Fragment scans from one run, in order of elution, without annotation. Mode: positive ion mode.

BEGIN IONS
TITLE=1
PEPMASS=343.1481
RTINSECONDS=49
341.269 5
323.078 5
305.277 5
291.197 6
287.106 5
270.029 5
254.020 5
228.929 7
172.071 7
164.077 14
163.073 100
150.115 5
117.063 5
105.032 39
END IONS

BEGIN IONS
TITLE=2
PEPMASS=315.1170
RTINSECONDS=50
297.137 6
286.908 5
272.266 7
213.162 10
209.086 5
200.153 6
178.092 7
168.140 6
150.061 24
149.135 6
149.058 100
149.013 5
147.078 5
137.979 5
127.109 6
106.038 7
105.032 29
95.084 6
END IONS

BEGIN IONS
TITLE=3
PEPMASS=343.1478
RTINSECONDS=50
326.017 7
302.145 5
297.120 4
291.011 5
285.280 5
281.128 5
268.053 4
263.167 4
240.232 4
211.037 5
164.078 17
163.074 100
162.806 5
105.031 23
END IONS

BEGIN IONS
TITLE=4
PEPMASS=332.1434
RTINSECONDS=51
282.075 4
150.063 18
149.058 100
105.032 17
END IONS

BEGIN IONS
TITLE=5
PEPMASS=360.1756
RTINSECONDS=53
331.216 5
165.078 4
164.077 13
163.074 100
105.032 27
END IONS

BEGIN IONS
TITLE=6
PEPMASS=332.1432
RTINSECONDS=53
150.061 19
149.058 100
105.033 21
END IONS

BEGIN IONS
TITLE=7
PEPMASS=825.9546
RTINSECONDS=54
825.964 100
695.939 9
693.945 22
582.934 9
581.928 26
469.912 13
449.908 12
357.909 13
357.882 10
337.894 15
319.934 9
263.899 16
254.920 9
247.816 9
245.941 9
241.905 9
232.914 9
96.013 11
END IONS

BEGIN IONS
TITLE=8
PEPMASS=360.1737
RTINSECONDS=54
207.989 5
206.107 4
164.078 11
163.074 100
106.034 8
105.032 35
END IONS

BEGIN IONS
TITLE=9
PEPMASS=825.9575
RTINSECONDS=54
825.965 100
694.940 5
581.934 11
561.930 7
475.276 5
427.921 5
357.905 13
342.226 5
339.891 9
337.942 8
337.892 9
263.909 10
246.919 5
245.890 17
238.952 7
237.945 6
234.964 9
105.039 5
END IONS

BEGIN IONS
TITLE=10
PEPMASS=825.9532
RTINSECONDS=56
823.008 47
695.982 35
695.937 32
693.944 100
581.919 57
473.955 31
469.908 41
467.920 46
449.914 41
445.936 31
427.917 50
355.906 31
337.900 68
263.899 61
248.919 35
248.887 32
245.892 51
166.025 47
END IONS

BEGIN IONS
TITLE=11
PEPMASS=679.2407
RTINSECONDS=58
650.925 7
646.964 6
620.454 5
615.719 6
577.439 6
482.018 5
439.185 5
423.261 6
367.138 8
366.137 21
365.134 100
360.289 5
338.107 19
337.102 53
132.999 6
130.060 5
END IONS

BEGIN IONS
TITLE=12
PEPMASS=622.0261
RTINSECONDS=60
622.027 100
579.380 5
577.391 6
541.136 5
541.043 5
540.995 6
539.997 12
416.949 6
365.142 5
359.245 5
344.013 6
338.119 5
337.104 11
321.226 5
310.005 5
283.185 6
273.023 6
267.942 6
END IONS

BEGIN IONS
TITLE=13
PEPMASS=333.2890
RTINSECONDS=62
331.229 4
150.063 11
149.058 100
105.032 21
END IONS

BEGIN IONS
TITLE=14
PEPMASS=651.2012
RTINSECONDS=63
512.121 6
415.096 4
366.140 4
365.137 4
341.238 4
339.234 5
339.111 12
338.105 24
337.103 100
233.078 5
END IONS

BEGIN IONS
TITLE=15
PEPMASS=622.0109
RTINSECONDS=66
598.413 85
393.964 93
337.105 96
295.098 93
291.934 93
290.927 78
287.943 85
275.935 78
269.932 78
267.048 85
247.966 85
245.935 78
229.910 82
225.928 74
224.982 100
212.906 82
194.925 82
186.953 74
END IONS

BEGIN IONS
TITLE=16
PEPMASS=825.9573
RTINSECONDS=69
825.965 100
822.010 7
693.950 10
582.955 7
561.916 10
469.919 8
451.907 7
375.936 6
337.898 9
335.904 8
321.927 6
284.156 6
268.883 6
266.880 6
263.898 7
247.933 6
245.893 13
238.953 6
END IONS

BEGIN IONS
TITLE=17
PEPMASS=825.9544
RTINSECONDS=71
825.963 100
823.024 4
822.003 3
794.929 4
713.940 5
693.932 3
691.991 5
604.787 4
584.916 6
554.860 5
458.999 5
345.027 6
179.179 4
END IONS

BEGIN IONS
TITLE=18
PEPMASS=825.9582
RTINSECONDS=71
825.966 100
693.946 17
583.934 11
582.908 10
581.927 10
469.930 10
449.904 9
375.909 8
358.908 11
357.895 12
266.875 12
265.898 13
264.882 9
263.903 17
245.891 17
241.086 8
217.961 8
175.984 12
END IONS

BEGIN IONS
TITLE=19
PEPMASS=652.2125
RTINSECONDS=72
629.551 7
625.422 6
591.943 6
525.211 7
413.902 6
377.136 7
360.248 7
343.154 6
339.106 7
338.105 30
337.103 100
336.108 7
310.167 6
261.110 12
233.074 6
END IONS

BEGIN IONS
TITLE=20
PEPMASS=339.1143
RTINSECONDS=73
339.112 11
337.103 100
END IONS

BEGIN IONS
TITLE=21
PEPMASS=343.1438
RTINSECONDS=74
331.220 6
310.174 8
305.207 6
300.123 7
289.287 7
288.034 6
217.081 7
213.133 5
207.093 6
164.079 15
163.074 100
141.088 6
106.035 8
105.032 40
END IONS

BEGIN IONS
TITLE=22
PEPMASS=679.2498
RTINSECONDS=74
659.526 7
605.276 6
595.445 6
570.148 6
514.102 6
427.095 6
368.132 7
367.146 14
366.136 34
365.135 100
339.108 4
338.106 19
337.105 57
163.074 7
END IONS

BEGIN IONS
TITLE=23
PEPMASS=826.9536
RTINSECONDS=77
799.644 47
711.961 58
695.955 49
693.949 70
581.931 62
470.895 45
449.907 66
403.939 42
337.898 98
317.958 49
267.262 45
263.903 100
250.886 47
247.922 43
245.884 77
234.964 43
212.918 58
175.979 43
END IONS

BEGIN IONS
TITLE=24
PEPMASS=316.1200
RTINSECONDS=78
314.171 5
295.183 5
283.014 4
279.218 4
273.825 6
261.180 5
244.957 4
194.055 5
177.090 18
159.966 5
157.080 4
151.093 4
150.060 28
149.059 100
149.028 4
106.036 4
105.033 36
95.084 4
END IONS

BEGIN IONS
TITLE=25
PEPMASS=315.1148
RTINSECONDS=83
313.271 9
313.171 12
289.050 8
266.970 8
258.089 8
233.947 8
219.054 9
177.090 12
153.023 9
151.066 8
150.062 17
149.086 8
149.058 100
143.108 8
142.941 8
134.939 8
106.036 8
105.032 29
END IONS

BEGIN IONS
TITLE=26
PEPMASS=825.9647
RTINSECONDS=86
825.964 100
822.022 9
693.952 14
561.924 6
505.077 6
478.936 6
471.916 6
409.931 7
358.879 7
342.918 10
287.894 6
272.935 7
266.883 6
265.897 6
263.907 7
252.929 6
246.918 6
201.918 6
END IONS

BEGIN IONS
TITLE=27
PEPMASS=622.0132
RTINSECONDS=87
519.952 37
359.249 45
337.102 82
332.937 80
289.945 74
287.949 71
274.922 39
268.924 39
249.897 35
247.931 35
245.933 100
231.905 45
223.056 45
213.970 43
211.927 51
209.949 49
205.930 41
110.948 39
END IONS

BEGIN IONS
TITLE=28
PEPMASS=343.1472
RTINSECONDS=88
341.304 4
341.241 5
341.072 5
326.017 8
319.149 4
208.101 5
185.079 6
183.098 4
174.093 5
164.077 21
163.107 5
163.073 100
162.980 5
162.172 5
151.152 4
146.067 5
106.036 5
105.032 35
END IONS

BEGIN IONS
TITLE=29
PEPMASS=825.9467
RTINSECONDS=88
822.993 33
695.945 92
693.945 42
658.989 30
583.973 37
583.917 31
581.933 100
579.945 43
469.920 79
431.965 33
429.922 29
337.905 39
318.936 28
295.925 33
265.901 43
263.901 90
256.966 30
175.986 28
END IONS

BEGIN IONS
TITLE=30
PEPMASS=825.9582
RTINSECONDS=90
825.966 100
693.940 11
581.942 10
566.322 7
469.919 9
449.912 8
355.912 9
339.891 11
337.894 12
266.927 7
266.880 9
264.882 7
263.902 22
260.955 6
254.962 7
247.927 7
246.889 7
245.890 10
END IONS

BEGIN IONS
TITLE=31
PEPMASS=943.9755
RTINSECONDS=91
943.989 100
941.469 10
845.941 7
771.924 6
663.125 7
431.213 6
213.019 7
END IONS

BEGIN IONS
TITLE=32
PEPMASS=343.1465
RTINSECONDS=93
341.157 9
329.160 6
322.864 7
309.054 7
301.105 6
279.267 6
178.098 7
176.026 6
165.077 7
164.078 22
163.075 100
155.105 13
141.110 6
106.037 5
105.057 6
105.032 57
END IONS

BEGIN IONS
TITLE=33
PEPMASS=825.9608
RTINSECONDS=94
825.963 100
694.964 9
693.943 19
581.942 18
580.927 11
471.915 19
469.917 9
465.955 7
431.944 10
357.912 9
339.937 8
339.908 11
337.895 19
335.899 9
266.889 13
264.885 7
263.900 20
245.887 8
END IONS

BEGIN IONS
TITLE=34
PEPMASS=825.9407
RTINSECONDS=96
821.995 48
693.941 47
581.937 72
530.981 55
472.902 48
471.434 48
469.916 100
449.918 57
355.908 78
337.895 66
329.983 40
295.939 40
270.945 43
266.881 83
265.910 43
263.904 88
251.952 47
243.888 41
END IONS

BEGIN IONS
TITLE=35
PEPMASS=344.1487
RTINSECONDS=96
329.290 5
329.106 6
287.029 6
266.071 5
185.077 5
167.080 6
165.091 5
164.077 20
163.074 100
156.990 6
106.034 5
105.034 32
END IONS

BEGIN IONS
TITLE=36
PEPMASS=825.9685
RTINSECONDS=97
825.963 100
693.957 16
600.028 11
582.922 13
581.938 10
469.917 12
442.052 10
431.956 10
358.887 13
355.919 10
337.900 12
319.927 12
315.913 10
263.900 16
252.926 10
243.931 10
229.923 10
127.111 12
END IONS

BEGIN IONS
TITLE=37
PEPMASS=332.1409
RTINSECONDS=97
330.316 8
329.287 5
315.254 6
272.045 6
257.259 5
223.059 4
209.189 5
183.212 4
151.061 5
150.062 19
149.058 100
116.045 7
105.033 31
END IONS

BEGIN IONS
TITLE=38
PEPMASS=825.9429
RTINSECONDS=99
695.940 52
693.943 50
668.079 44
581.933 100
561.954 44
469.918 50
449.918 56
415.067 44
358.892 65
355.915 48
337.894 65
336.881 44
313.202 44
264.887 48
254.930 42
249.908 42
247.883 56
199.920 42
END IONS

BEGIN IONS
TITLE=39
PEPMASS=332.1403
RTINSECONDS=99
330.207 5
313.206 6
286.281 5
286.164 7
285.172 5
260.910 5
257.068 4
191.175 5
188.045 5
167.075 5
151.094 6
150.061 23
149.084 5
149.058 100
137.051 5
137.007 5
106.037 5
105.032 33
END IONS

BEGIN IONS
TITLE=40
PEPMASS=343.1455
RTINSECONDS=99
341.274 4
341.227 5
340.038 4
333.046 5
327.079 4
300.112 5
267.165 6
261.016 4
215.059 5
209.080 4
164.077 16
163.074 100
151.142 4
106.034 8
105.032 35
END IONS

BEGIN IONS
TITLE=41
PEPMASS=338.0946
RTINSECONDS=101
332.154 68
319.664 100
257.246 64
249.057 79
END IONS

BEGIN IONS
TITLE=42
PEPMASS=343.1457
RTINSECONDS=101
341.234 5
301.126 5
276.252 4
267.204 5
231.055 5
205.123 4
197.013 6
185.112 4
177.086 4
168.150 5
165.084 7
164.076 18
163.074 100
149.064 5
110.975 5
106.035 8
105.032 35
104.941 4
END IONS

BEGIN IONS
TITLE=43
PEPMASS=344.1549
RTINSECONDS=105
164.077 12
163.074 100
106.036 6
105.032 23
END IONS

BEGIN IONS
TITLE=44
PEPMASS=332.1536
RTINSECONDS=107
315.077 7
313.207 7
298.214 5
297.250 6
277.079 5
243.047 6
209.158 6
196.096 6
195.045 6
187.054 5
163.069 6
150.062 7
149.086 6
149.058 100
106.035 13
105.033 26
78.899 6
END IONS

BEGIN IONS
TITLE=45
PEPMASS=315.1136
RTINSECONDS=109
313.157 12
279.238 8
191.141 9
177.089 8
151.059 8
150.063 17
149.058 100
149.016 7
105.033 33
97.060 7
END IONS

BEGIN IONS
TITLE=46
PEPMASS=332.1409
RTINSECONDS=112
304.173 7
271.043 5
269.033 4
247.997 4
246.928 4
187.963 4
183.210 4
175.073 5
167.069 6
152.041 4
151.037 4
150.061 11
149.058 100
148.168 5
137.057 5
106.034 9
105.032 36
91.870 5
END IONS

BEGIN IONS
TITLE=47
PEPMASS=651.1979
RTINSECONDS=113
632.612 7
585.410 6
423.110 8
411.196 6
389.262 6
370.210 6
365.128 11
353.188 7
351.248 9
339.105 7
338.107 31
337.103 100
331.214 5
266.061 6
220.058 6
217.078 7
END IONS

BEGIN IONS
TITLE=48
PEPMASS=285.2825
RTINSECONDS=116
283.217 63
283.145 97
268.111 60
252.150 80
247.243 100
240.225 54
231.040 71
227.934 54
226.113 63
215.210 60
196.098 71
191.179 80
183.062 54
180.093 57
173.147 66
132.010 66
131.066 54
113.062 77
END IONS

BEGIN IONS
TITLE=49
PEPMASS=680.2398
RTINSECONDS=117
665.287 5
566.280 5
367.131 5
366.137 22
365.261 5
365.135 100
341.109 6
338.156 6
338.109 10
338.006 5
337.101 44
310.159 5
277.254 5
231.009 5
223.041 6
199.055 5
189.014 6
132.994 5
END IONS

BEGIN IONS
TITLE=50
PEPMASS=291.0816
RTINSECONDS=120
291.085 20
275.143 7
270.104 7
267.018 8
248.085 7
230.086 7
213.089 7
207.064 25
179.022 8
165.054 23
147.044 9
139.038 100
129.055 10
127.035 9
124.046 9
123.043 58
111.041 8
107.054 8
END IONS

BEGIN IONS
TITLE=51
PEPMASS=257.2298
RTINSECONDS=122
255.149 37
255.095 48
248.060 40
245.069 35
240.136 37
239.146 63
237.221 75
235.031 40
228.085 41
219.203 35
219.139 33
216.197 35
163.075 100
139.036 37
125.093 41
119.085 33
107.089 44
103.075 37
END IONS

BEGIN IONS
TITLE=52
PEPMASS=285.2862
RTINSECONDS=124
283.258 47
283.150 100
273.148 33
270.058 33
247.237 54
243.118 32
238.773 35
225.014 31
202.124 35
173.150 32
171.139 39
171.014 31
167.061 32
149.130 37
139.112 35
126.100 32
119.100 35
103.075 31
END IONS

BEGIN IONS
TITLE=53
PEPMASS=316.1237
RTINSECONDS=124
300.116 8
295.135 8
272.265 7
264.096 8
263.087 7
259.000 7
258.050 8
258.022 7
257.087 8
247.146 9
195.059 7
151.066 8
150.062 17
149.058 100
131.967 9
130.076 8
106.040 6
105.033 32
END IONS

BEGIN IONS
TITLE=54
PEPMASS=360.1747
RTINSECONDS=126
358.209 5
343.142 4
341.237 5
332.230 8
331.212 4
315.052 4
300.040 5
260.002 6
219.098 6
217.087 5
181.047 4
164.077 17
163.074 100
149.137 4
116.055 6
106.036 13
105.033 40
END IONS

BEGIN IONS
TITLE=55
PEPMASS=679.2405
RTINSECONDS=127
677.486 4
615.142 5
590.067 5
517.116 5
367.190 5
367.142 5
366.137 18
365.744 5
365.134 100
338.110 14
337.231 5
337.104 72
300.161 5
297.127 5
266.116 9
243.097 8
225.104 5
149.059 5
END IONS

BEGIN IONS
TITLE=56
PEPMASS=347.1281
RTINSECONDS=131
311.125 5
305.902 5
281.091 5
233.105 5
221.042 5
187.082 5
186.082 11
185.079 100
155.061 5
154.062 12
153.052 18
141.053 5
125.058 26
111.045 6
110.035 18
109.025 6
106.048 5
95.010 11
END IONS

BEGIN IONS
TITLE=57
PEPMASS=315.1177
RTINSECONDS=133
313.157 11
291.190 7
281.091 10
251.084 10
240.956 7
227.091 10
220.076 7
209.077 11
198.080 7
197.082 7
195.064 7
177.160 7
177.092 10
159.040 7
150.062 18
149.058 100
121.065 8
105.033 36
END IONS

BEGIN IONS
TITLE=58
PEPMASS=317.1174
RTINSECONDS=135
282.097 11
281.102 38
263.092 19
253.105 11
251.095 13
227.092 11
209.079 22
197.080 49
195.060 18
194.057 18
185.081 12
177.088 16
151.058 11
151.037 21
150.060 32
149.058 100
106.036 12
105.032 34
END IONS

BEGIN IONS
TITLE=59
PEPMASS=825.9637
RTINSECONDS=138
825.965 100
822.006 8
677.972 7
583.938 9
470.913 8
469.925 8
449.904 6
355.910 8
321.925 6
319.933 11
310.226 5
263.898 8
245.889 13
240.133 6
228.884 6
225.110 5
218.954 5
95.080 5
END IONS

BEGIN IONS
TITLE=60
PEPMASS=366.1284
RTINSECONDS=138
339.180 33
277.099 40
271.079 37
251.129 40
243.094 100
234.123 39
229.074 37
211.065 37
209.048 35
207.058 35
191.144 33
156.936 39
151.039 42
149.023 42
145.103 47
97.973 42
END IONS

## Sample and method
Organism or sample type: Homo sapiens
Mass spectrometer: maXis
Material: skin swab
Dataset: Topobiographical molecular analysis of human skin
